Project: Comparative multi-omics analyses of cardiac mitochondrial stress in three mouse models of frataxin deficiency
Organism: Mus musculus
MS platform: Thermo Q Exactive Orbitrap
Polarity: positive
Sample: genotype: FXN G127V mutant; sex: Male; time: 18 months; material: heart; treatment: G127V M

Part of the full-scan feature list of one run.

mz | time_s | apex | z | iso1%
218.139 | 362 | 4.3e7 | 1 | 11
146.118 | 363 | 8.4e6 | 1 | 7
158.118 | 363 | 3.4e6 | 1 | 9
216.171 | 363 | 3.7e5 | 1 | 12
138.055 | 363 | 3.5e5 | 1 | 7
114.091 | 366 | 8.2e5 | - | -
241.155 | 368 | 6.7e6 | 1 | 13
83.060 | 370 | 6.0e6 | - | -
122.081 | 370 | 1.6e6 | - | -
229.155 | 373 | 1.2e8 | 1 | 12
181.028 | 373 | 3.7e6 | - | -
251.137 | 373 | 1.9e6 | 1 | 11
457.302 | 373 | 1.5e6 | 1 | 24
230.152 | 373 | 8.8e5 | - | -
159.028 | 373 | 8.6e5 | - | -
137.046 | 381 | 1.7e7 | 1 | 5
83.060 | 381 | 5.5e6 | - | -
159.028 | 382 | 4.2e6 | 1 | 6
295.066 | 384 | 5.9e5 | 1 | 11
171.149 | 385 | 1.3e6 | - | -
118.086 | 385 | 7.0e5 | - | -
200.054 | 386 | 9.9e5 | - | -
175.002 | 386 | 4.0e5 | 1 | 5
241.061 | 387 | 6.8e5 | - | -
203.063 | 389 | 5.8e5 | 1 | 12
124.087 | 390 | 4.1e5 | - | -
225.083 | 391 | 4.2e5 | 1 | 10
200.034 | 393 | 1.1e6 | 1 | 6
184.057 | 393 | 5.9e5 | 1 | 10
174.160 | 395 | 4.6e5 | 1 | 10
181.029 | 398 | 3.9e6 | - | -
202.155 | 398 | 1.2e6 | 1 | 10
144.102 | 399 | 1.3e7 | 1 | 0
145.105 | 399 | 9.4e5 | 1 | 3
76.076 | 403 | 1.7e6 | - | -
262.165 | 404 | 4.0e6 | 1 | 13
136.062 | 406 | 1.4e6 | - | -
219.170 | 406 | 1.0e6 | 1 | 10
120.081 | 407 | 4.2e6 | 1 | 8
166.086 | 408 | 1.4e7 | 1 | 10
151.144 | 409 | 6.6e6 | 1 | 6
76.076 | 409 | 3.1e6 | 1 | 3
215.139 | 409 | 4.4e5 | 1 | 13
122.081 | 411 | 1.7e6 | - | -
76.076 | 413 | 2.1e6 | - | -
86.096 | 415 | 8.2e5 | - | -
279.191 | 415 | 3.7e5 | - | -
204.113 | 416 | 2.0e6 | 1 | 11
205.121 | 416 | 1.0e6 | - | -
204.109 | 416 | 8.2e5 | - | -
83.060 | 417 | 7.0e6 | - | -
204.131 | 417 | 1.9e6 | - | -
120.081 | 417 | 1.4e6 | - | -
114.091 | 417 | 8.1e5 | - | -
95.060 | 417 | 7.0e5 | - | -
140.002 | 417 | 5.7e5 | - | -
204.139 | 417 | 4.1e5 | - | -
204.123 | 420 | 3.3e8 | 1 | 10
407.239 | 420 | 6.0e6 | 1 | 21
81.045 | 420 | 1.4e6 | - | -
205.121 | 420 | 1.1e6 | - | -
85.028 | 420 | 5.4e5 | 1 | 5
226.105 | 421 | 3.6e6 | 1 | 10
432.271 | 421 | 5.7e5 | 1 | 20
173.128 | 421 | 4.9e5 | 1 | 14
255.119 | 421 | 4.3e5 | - | -
132.102 | 422 | 1.9e7 | 1 | 0
204.115 | 422 | 2.2e6 | - | -
86.096 | 422 | 1.7e6 | 1 | 6
133.105 | 422 | 1.2e6 | 1 | 3
145.050 | 422 | 5.5e5 | - | -
123.055 | 423 | 1.6e6 | - | -
81.045 | 423 | 1.5e6 | - | -
204.142 | 423 | 3.9e5 | - | -
140.002 | 425 | 5.6e5 | - | -
321.202 | 426 | 1.6e6 | 1 | 18
182.048 | 426 | 6.0e5 | - | -
196.133 | 426 | 5.4e5 | 1 | 14
130.086 | 426 | 5.1e5 | - | -
114.066 | 427 | 5.1e6 | - | -
81.045 | 427 | 1.7e6 | - | -
136.062 | 427 | 1.5e6 | - | -
118.082 | 427 | 3.8e5 | - | -
165.051 | 431 | 3.2e6 | - | -
123.055 | 431 | 1.8e6 | - | -
118.086 | 432 | 8.4e7 | 1 | 0
140.068 | 432 | 2.4e6 | 1 | 5
257.147 | 432 | 1.1e6 | 1 | 12
235.165 | 432 | 6.7e5 | 1 | 12
269.088 | 433 | 7.7e6 | 1 | 11
176.139 | 433 | 6.3e6 | 1 | 7
119.090 | 433 | 4.7e6 | 1 | 3
220.118 | 433 | 1.9e6 | 1 | 9
408.083 | 433 | 4.8e5 | 1 | 16
137.046 | 435 | 2.0e7 | 1 | 5
291.070 | 435 | 5.3e6 | 1 | 11
332.096 | 435 | 9.9e5 | 1 | 15
537.169 | 435 | 8.9e5 | 1 | 20
559.151 | 435 | 8.6e5 | 1 | 23
118.083 | 435 | 4.4e5 | - | -
218.139 | 436 | 2.8e6 | 1 | 11
118.082 | 436 | 5.7e5 | - | -
307.044 | 438 | 5.6e5 | - | -
82.053 | 441 | 3.5e5 | 1 | 12
248.149 | 442 | 3.2e7 | 1 | 12
83.060 | 442 | 5.1e6 | - | -
155.054 | 443 | 2.3e6 | 1 | 4
176.128 | 449 | 3.3e6 | 1 | 9
222.005 | 456 | 7.1e5 | - | -
138.055 | 460 | 7.3e6 | 1 | 8
166.086 | 460 | 5.3e5 | 1 | 11
162.113 | 460 | 5.1e5 | 1 | 7
105.042 | 464 | 5.2e5 | - | -
83.060 | 465 | 5.1e6 | - | -
205.097 | 465 | 2.6e6 | 1 | 12
122.081 | 465 | 2.1e6 | - | -
181.029 | 467 | 6.7e6 | - | -
244.093 | 467 | 2.2e6 | 1 | 9
188.071 | 467 | 1.6e6 | 1 | 11
112.051 | 467 | 1.4e6 | 1 | 5
266.075 | 467 | 9.4e5 | 1 | 10
167.049 | 467 | 5.5e5 | - | -
150.058 | 468 | 9.3e6 | 1 | 6
133.032 | 468 | 1.1e6 | 1 | 4
180.033 | 469 | 4.9e5 | - | -
83.060 | 476 | 3.5e6 | - | -
123.055 | 479 | 1.5e6 | - | -
196.097 | 483 | 5.2e5 | 1 | 11
104.071 | 484 | 1.3e6 | 1 | 6
123.055 | 486 | 1.6e6 | - | -
148.097 | 486 | 4.5e5 | - | -
130.086 | 488 | 1.9e6 | 1 | 6
136.062 | 492 | 1.3e6 | - | -
184.064 | 496 | 5.6e5 | 1 | 5
194.118 | 498 | 3.8e5 | - | -
146.165 | 498 | 3.7e5 | - | -
118.086 | 502 | 9.5e6 | 1 | 6
170.093 | 502 | 4.6e6 | 1 | 8
72.081 | 502 | 5.4e5 | 1 | 5
241.155 | 503 | 6.3e6 | 1 | 12
122.081 | 503 | 2.0e6 | - | -
124.087 | 503 | 7.2e5 | 1 | 7
116.071 | 504 | 2.7e7 | 1 | 6
104.107 | 504 | 4.9e6 | - | -
160.097 | 504 | 2.1e6 | 1 | 9
123.055 | 505 | 1.6e6 | - | -
306.081 | 505 | 5.8e5 | 1 | 13
255.065 | 505 | 5.7e5 | 1 | 9
152.057 | 505 | 4.7e5 | 1 | 5
205.119 | 505 | 3.5e5 | 1 | 7
284.099 | 507 | 5.3e5 | 1 | 10
239.088 | 507 | 3.7e5 | - | -
168.102 | 508 | 4.3e5 | 1 | 9
123.055 | 510 | 1.6e6 | - | -
104.107 | 513 | 2.4e7 | 1 | 5
230.152 | 514 | 6.9e5 | - | -
208.075 | 514 | 4.0e5 | - | -
165.051 | 515 | 4.3e6 | - | -
229.164 | 515 | 7.1e5 | - | -
251.137 | 515 | 7.0e5 | 1 | 11
229.167 | 515 | 5.8e5 | - | -
229.143 | 515 | 5.8e5 | - | -
141.066 | 515 | 4.7e5 | 1 | 9
229.155 | 518 | 9.1e7 | 1 | 12
118.086 | 518 | 1.1e6 | - | -
206.078 | 519 | 2.6e6 | 1 | 6
241.050 | 519 | 1.4e6 | - | -
200.023 | 519 | 6.1e5 | - | -
181.029 | 520 | 7.7e6 | 1 | 6
222.055 | 520 | 4.4e6 | 1 | 9
225.072 | 520 | 6.5e5 | - | -
225.030 | 520 | 5.6e5 | 1 | 7
104.071 | 520 | 5.2e5 | - | -
83.060 | 521 | 5.7e6 | - | -
81.045 | 521 | 1.5e6 | - | -
166.052 | 521 | 5.0e5 | - | -
140.002 | 524 | 7.2e5 | - | -
167.048 | 524 | 6.7e5 | 1 | 9
104.071 | 526 | 4.4e5 | - | -
83.060 | 528 | 5.2e6 | - | -
162.104 | 528 | 2.0e6 | - | -
162.102 | 528 | 6.4e5 | - | -
162.100 | 528 | 4.1e5 | - | -
162.126 | 528 | 3.5e5 | - | -
163.110 | 529 | 1.1e6 | - | -
301.107 | 529 | 4.6e5 | 1 | 14
162.112 | 530 | 2.9e8 | 1 | 8
160.133 | 530 | 7.9e7 | 1 | 8
184.095 | 530 | 2.5e6 | - | -
321.238 | 530 | 1.4e6 | 1 | 15
136.062 | 531 | 1.2e6 | - | -
265.212 | 533 | 2.3e6 | 1 | 14
323.218 | 533 | 1.9e6 | 1 | 16
160.128 | 533 | 4.5e5 | - | -
168.102 | 533 | 3.9e5 | - | -
162.118 | 534 | 2.3e6 | 1 | 6
147.121 | 534 | 5.9e5 | - | -
123.055 | 535 | 1.5e6 | - | -
122.075 | 535 | 6.1e5 | - | -
104.107 | 537 | 6.2e7 | 1 | 6
